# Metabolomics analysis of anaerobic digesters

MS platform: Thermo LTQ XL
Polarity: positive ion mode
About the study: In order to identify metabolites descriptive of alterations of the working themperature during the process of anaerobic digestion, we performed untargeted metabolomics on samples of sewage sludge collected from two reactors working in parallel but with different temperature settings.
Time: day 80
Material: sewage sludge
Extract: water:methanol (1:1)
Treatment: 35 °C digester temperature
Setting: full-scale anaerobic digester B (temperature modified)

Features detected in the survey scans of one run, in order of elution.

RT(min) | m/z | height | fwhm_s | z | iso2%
6.01 | 165.109 | 2.3e4 | 10 | - | -
6.01 | 477.331 | 1.1e4 | 21 | - | -
6.01 | 405.332 | 9.2e3 | 11 | - | -
6.02 | 101.071 | 2.7e5 | 6 | - | -
6.02 | 286.310 | 2.2e4 | 10 | - | -
6.02 | 326.157 | 8.6e3 | 22 | - | -
6.02 | 152.959 | 8.4e3 | 5 | - | -
6.04 | 114.091 | 1.1e4 | 7 | - | -
6.05 | 64.015 | 2.9e5 | 7 | - | -
6.05 | 267.172 | 9.1e3 | 14 | - | -
6.07 | 360.223 | 3.0e4 | 27 | - | -
6.08 | 398.341 | 9.3e3 | 9 | - | -
6.10 | 474.290 | 1.7e4 | 15 | - | -
6.10 | 459.350 | 1.0e4 | 53 | - | -
6.12 | 487.178 | 9.2e3 | 22 | - | -
6.13 | 112.050 | 2.2e5 | 5 | - | -
6.13 | 270.315 | 7.1e4 | 8 | 1 | -
6.13 | 356.388 | 1.9e4 | 8 | - | -
6.13 | 419.276 | 1.3e4 | 11 | - | -
6.13 | 512.414 | 8.6e3 | 11 | - | -
6.15 | 120.966 | 2.2e4 | 17 | - | -
6.15 | 381.152 | 1.4e4 | 18 | - | -
6.15 | 302.269 | 9.7e3 | 18 | - | -
6.16 | 332.331 | 2.8e4 | 9 | 1 | -
6.18 | 164.113 | 1.3e4 | 19 | - | -
6.18 | 408.332 | 9.4e3 | 24 | - | -
6.19 | 114.892 | 1.4e4 | 25 | - | -
6.19 | 192.141 | 9.7e3 | 24 | - | -
6.19 | 146.093 | 8.3e3 | 19 | - | -
6.21 | 290.261 | 1.6e4 | 8 | - | -
6.21 | 164.107 | 1.2e4 | 13 | - | -
6.21 | 400.357 | 1.1e4 | 19 | - | -
6.21 | 340.357 | 1.0e4 | 11 | - | -
6.22 | 302.305 | 6.8e4 | 10 | 1 | -
6.22 | 541.261 | 1.6e4 | 23 | - | -
6.22 | 83.060 | 1.5e4 | 5 | - | -
6.22 | 363.142 | 1.5e4 | 26 | - | -
6.24 | 101.071 | 3.8e5 | 20 | - | -
6.27 | 328.321 | 2.5e4 | 41 | - | -
6.27 | 124.087 | 1.4e4 | 15 | - | -
